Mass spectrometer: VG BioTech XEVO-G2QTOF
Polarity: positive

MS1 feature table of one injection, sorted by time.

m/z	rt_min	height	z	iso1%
1494.075	5.51	3.8e2	-	-
107.085	5.51	3.6e2	-	-
1088.494	5.51	3.6e2	-	-
1153.965	5.51	3.4e2	-	-
1088.467	5.51	3.3e2	-	-
109.064	5.51	3.0e2	-	-
499.300	5.51	2.9e2	-	-
646.278	5.51	2.2e2	-	-
629.280	5.51	1.5e2	-	-
1466.541	5.51	1.3e2	-	-
421.234	5.53	2.8e2	-	-
488.266	5.53	2.6e2	-	-
1070.462	5.53	2.3e2	-	-
237.183	5.53	2.1e2	-	-
95.082	5.53	2.1e2	-	-
618.260	5.56	4.1e2	-	-
219.171	5.61	3.2e2	-	-
434.238	5.61	2.4e2	-	-
471.248	5.61	1.7e2	-	-
643.259	5.63	5.5e2	1	34
470.268	5.63	4.3e2	-	-
452.255	5.63	3.9e2	-	-
626.265	5.63	2.6e2	-	-
548.306	5.63	2.3e2	-	-
1089.527	5.63	1.6e2	-	-
121.101	5.63	1.5e2	-	-
221.189	5.64	5.1e2	-	-
405.288	5.64	4.1e2	-	-
737.341	5.64	3.3e2	-	-
633.327	5.64	3.1e2	-	-
457.298	5.64	2.0e2	-	-
561.249	5.64	1.7e2	-	-
720.325	5.66	5.1e2	-	-
158.001	5.66	3.6e2	-	-
255.204	5.66	2.5e2	-	-
408.304	5.66	2.2e2	-	-
145.049	5.66	1.9e2	-	-
187.061	5.67	7.5e2	-	-
111.020	5.67	5.2e2	-	-
444.315	5.67	5.1e2	-	-
